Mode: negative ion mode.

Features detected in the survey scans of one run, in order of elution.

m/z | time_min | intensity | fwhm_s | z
137.007 | 13.74 | 1.5e1 | 15 | -
134.893 | 13.74 | 8.1e0 | 19 | -
145.898 | 13.74 | 6.1e0 | 10 | -
190.886 | 13.74 | 4.8e0 | 15 | -
104.928 | 13.74 | 4.1e0 | 15 | -
164.895 | 13.77 | 1.7e1 | 12 | -
265.149 | 13.77 | 5.1e0 | 5 | -
118.926 | 13.79 | 6.8e0 | 16 | -
161.896 | 13.81 | 1.4e1 | 27 | -
104.928 | 13.82 | 4.1e0 | 15 | -
344.861 | 13.84 | 1.3e1 | 6 | -
114.936 | 13.86 | 1.0e1 | 6 | -
140.893 | 13.86 | 5.1e0 | 12 | -
102.937 | 13.88 | 1.5e1 | 7 | -
158.890 | 13.88 | 1.3e1 | 5 | -
125.929 | 13.88 | 1.1e1 | 11 | -
353.193 | 13.88 | 6.1e0 | 9 | -
715.175 | 13.93 | 4.1e0 | 10 | -
127.932 | 13.96 | 7.7e0 | 18 | -
353.208 | 13.98 | 7.1e0 | 6 | -
429.791 | 13.98 | 5.1e0 | 7 | -
593.160 | 13.99 | 6.1e0 | 17 | -
123.905 | 13.99 | 6.1e0 | 7 | -
192.933 | 14.01 | 5.1e0 | 7 | -
297.244 | 14.03 | 9.1e0 | 15 | -
158.899 | 14.03 | 7.4e0 | 7 | -
146.900 | 14.05 | 9.1e0 | 19 | -
125.927 | 14.05 | 8.1e0 | 10 | -
342.858 | 14.06 | 8.1e0 | 12 | -
140.901 | 14.06 | 6.1e0 | 8 | -
182.996 | 14.10 | 1.1e1 | 9 | -
136.889 | 14.11 | 5.1e0 | 10 | -
485.291 | 14.13 | 1.5e1 | 7 | -
113.926 | 14.13 | 1.3e1 | 19 | -
159.890 | 14.16 | 1.3e1 | 9 | -
143.899 | 14.18 | 9.1e0 | 11 | -
140.898 | 14.20 | 8.1e0 | 8 | -
299.256 | 14.25 | 9.1e0 | 9 | -
102.935 | 14.27 | 1.3e1 | 17 | -
174.862 | 14.28 | 1.0e1 | 12 | -
101.930 | 14.30 | 9.1e0 | 9 | -
159.894 | 14.32 | 1.5e1 | 5 | -
125.934 | 14.32 | 7.1e0 | 11 | -
156.898 | 14.34 | 1.3e1 | 11 | -
176.862 | 14.34 | 1.2e1 | 8 | -
158.894 | 14.34 | 1.2e1 | 15 | -
125.895 | 14.35 | 4.1e0 | 10 | -
293.180 | 14.37 | 8.7e0 | 11 | -
101.933 | 14.42 | 9.1e0 | 32 | -
137.012 | 14.42 | 9.1e0 | 11 | -
102.930 | 14.42 | 9.1e0 | 8 | -
113.929 | 14.42 | 8.1e0 | 10 | -
518.961 | 14.44 | 1.1e1 | 12 | -
159.897 | 14.47 | 1.4e1 | 13 | -
134.894 | 14.52 | 1.4e1 | 37 | -
102.935 | 14.52 | 1.1e1 | 6 | -
174.867 | 14.57 | 1.3e1 | 13 | -
368.979 | 14.59 | 9.1e0 | 8 | -
114.935 | 14.61 | 1.4e1 | 9 | -
325.189 | 14.61 | 1.3e1 | 6 | -
926.249 | 14.62 | 1.6e1 | 9 | -
293.170 | 14.62 | 9.6e0 | 7 | -
518.970 | 14.62 | 9.1e0 | 6 | -
160.890 | 14.66 | 1.3e1 | 11 | -
1002.246 | 14.69 | 5.1e0 | 6 | -
164.892 | 14.73 | 1.2e1 | 6 | -
154.947 | 14.73 | 1.0e1 | 19 | -
397.221 | 14.73 | 5.1e0 | 6 | -
200.851 | 14.74 | 6.1e0 | 9 | -
714.177 | 14.76 | 1.7e1 | 12 | -
132.928 | 14.76 | 6.1e0 | 8 | -
293.176 | 14.78 | 7.1e0 | 11 | -
160.896 | 14.79 | 1.6e1 | 13 | -
118.929 | 14.83 | 1.1e1 | 10 | -
789.232 | 14.85 | 1.3e1 | 7 | -
182.990 | 14.86 | 1.2e1 | 4 | -
125.899 | 14.86 | 9.2e0 | 16 | -
134.893 | 14.88 | 1.4e1 | 10 | -
123.906 | 14.91 | 6.1e0 | 9 | -
140.900 | 14.95 | 7.1e0 | 8 | -
174.864 | 14.98 | 1.6e1 | 15 | -
136.894 | 15.00 | 9.1e0 | 13 | -
156.896 | 15.02 | 1.5e1 | 16 | -
637.156 | 15.02 | 1.4e1 | 13 | -
199.850 | 15.08 | 1.1e1 | 9 | -
239.878 | 15.10 | 6.1e0 | 11 | -
161.892 | 15.13 | 1.5e1 | 10 | -
1001.278 | 15.15 | 1.7e1 | 12 | -
140.900 | 15.15 | 8.1e0 | 11 | -
637.148 | 15.17 | 1.6e1 | 8 | -
102.937 | 15.17 | 9.1e0 | 10 | -
164.896 | 15.19 | 1.4e1 | 30 | -
125.931 | 15.19 | 1.3e1 | 17 | -
182.990 | 15.20 | 1.5e1 | 19 | -
161.888 | 15.22 | 1.4e1 | 10 | -
168.990 | 15.22 | 6.0e0 | 8 | -
947.209 | 15.24 | 9.1e0 | 5 | -
156.898 | 15.27 | 1.3e1 | 10 | -
140.896 | 15.29 | 6.1e0 | 6 | -
142.895 | 15.30 | 9.1e0 | 13 | -
164.899 | 15.32 | 1.4e1 | 13 | -
187.889 | 15.32 | 9.1e0 | 6 | -
436.041 | 15.34 | 7.1e0 | 10 | -
132.925 | 15.34 | 6.1e0 | 5 | -
154.946 | 15.36 | 1.6e1 | 10 | -
353.195 | 15.37 | 1.6e1 | 13 | -
123.904 | 15.37 | 1.0e1 | 26 | -
134.892 | 15.41 | 1.0e1 | 14 | -
159.892 | 15.44 | 1.5e1 | 8 | -
134.896 | 15.44 | 1.3e1 | 13 | -
353.205 | 15.44 | 1.1e1 | 12 | -
326.184 | 15.44 | 1.0e1 | 7 | -
1071.165 | 15.44 | 9.1e0 | 9 | -
1044.201 | 15.46 | 7.1e0 | 12 | -
805.177 | 15.53 | 1.1e1 | 6 | -
143.897 | 15.54 | 1.0e1 | 12 | -
132.922 | 15.56 | 1.0e1 | 13 | -
161.895 | 15.58 | 1.5e1 | 21 | -
199.850 | 15.61 | 1.3e1 | 26 | -
167.875 | 15.63 | 7.7e0 | 7 | -
159.892 | 15.64 | 1.8e1 | 4 | -
501.142 | 15.64 | 9.1e0 | 10 | -
156.898 | 15.66 | 1.3e1 | 14 | -
827.179 | 15.70 | 1.0e1 | 7 | -
715.186 | 15.71 | 1.7e1 | 18 | -
159.896 | 15.73 | 1.5e1 | 6 | -
614.400 | 15.73 | 1.1e1 | 5 | -
953.233 | 15.73 | 1.1e1 | 8 | -
791.238 | 15.73 | 8.1e0 | 15 | -
293.178 | 15.75 | 1.7e1 | 16 | -
154.947 | 15.78 | 1.1e1 | 12 | -
1003.251 | 15.78 | 9.7e0 | 8 | -
834.217 | 15.78 | 6.0e0 | 7 | -
123.904 | 15.80 | 1.0e1 | 11 | -
164.898 | 15.80 | 6.8e0 | 5 | -
132.924 | 15.81 | 1.3e1 | 4 | -
568.967 | 15.83 | 1.1e1 | 9 | -
199.854 | 15.85 | 1.4e1 | 10 | -
805.200 | 15.85 | 1.3e1 | 11 | -
585.372 | 15.85 | 7.1e0 | 9 | -
140.900 | 15.85 | 6.1e0 | 8 | -
169.878 | 15.88 | 1.2e1 | 33 | -
125.928 | 15.90 | 9.1e0 | 18 | -
594.146 | 15.92 | 8.1e0 | 11 | -
1072.192 | 15.92 | 6.1e0 | 7 | -
501.137 | 15.93 | 8.2e0 | 5 | -
146.900 | 15.95 | 9.1e0 | 15 | -
368.974 | 15.97 | 1.4e1 | 11 | -
160.895 | 15.97 | 1.3e1 | 18 | -
125.933 | 15.97 | 7.1e0 | 7 | -
116.190 | 15.98 | 1.3e1 | 9 | -
216.855 | 16.02 | 1.6e1 | 24 | -
162.896 | 16.04 | 1.1e1 | 10 | -
1002.239 | 16.04 | 1.0e1 | 8 | -
156.891 | 16.04 | 1.0e1 | 7 | -
735.165 | 16.04 | 7.1e0 | 10 | -
128.036 | 16.04 | 7.1e0 | 8 | -
114.938 | 16.07 | 1.5e1 | 7 | -
199.849 | 16.09 | 1.5e1 | 13 | -
102.934 | 16.10 | 1.1e1 | 9 | -
421.235 | 16.10 | 1.0e1 | 7 | -
234.817 | 16.10 | 7.1e0 | 6 | -
256.851 | 16.10 | 7.1e0 | 5 | -
128.036 | 16.10 | 7.1e0 | 8 | -
144.888 | 16.12 | 1.3e1 | 4 | -
154.951 | 16.12 | 1.0e1 | 9 | -
222.841 | 16.12 | 8.9e0 | 8 | -
142.883 | 16.15 | 5.1e0 | 9 | -
715.201 | 16.17 | 1.1e1 | 6 | -
368.982 | 16.17 | 8.1e0 | 8 | -
132.992 | 16.17 | 7.1e0 | 7 | -
172.952 | 16.17 | 5.9e0 | 7 | -
159.894 | 16.19 | 9.1e0 | 7 | -
167.881 | 16.19 | 8.1e0 | 11 | -
123.904 | 16.19 | 7.1e0 | 4 | -
164.893 | 16.21 | 5.1e0 | 8 | -
593.165 | 16.22 | 9.1e0 | 9 | -
132.922 | 16.24 | 1.4e1 | 17 | -
638.149 | 16.24 | 7.1e0 | 7 | -
383.719 | 16.24 | 6.1e0 | 14 | -
459.324 | 16.24 | 4.1e0 | 8 | -
368.976 | 16.26 | 9.1e0 | 6 | -
113.987 | 16.27 | 6.2e0 | 11 | -
178.847 | 16.27 | 6.1e0 | 8 | -
121.029 | 16.27 | 3.0e0 | 11 | -
425.109 | 16.29 | 1.0e1 | 11 | -
928.233 | 16.29 | 9.1e0 | 6 | -
283.784 | 16.29 | 6.1e0 | 9 | -
655.445 | 16.31 | 1.0e1 | 8 | -
116.618 | 16.31 | 7.1e0 | 8 | -
102.931 | 16.32 | 9.1e0 | 20 | -
128.035 | 16.32 | 7.1e0 | 18 | -
593.174 | 16.39 | 8.1e0 | 7 | -
114.998 | 16.39 | 5.1e0 | 11 | -
142.883 | 16.39 | 4.1e0 | 8 | -
134.893 | 16.43 | 1.5e1 | 10 | -
116.447 | 16.43 | 4.1e0 | 8 | -
681.538 | 16.43 | 4.1e0 | 7 | -
116.248 | 16.46 | 4.1e0 | 6 | -
100.175 | 16.46 | 3.0e0 | 11 | -
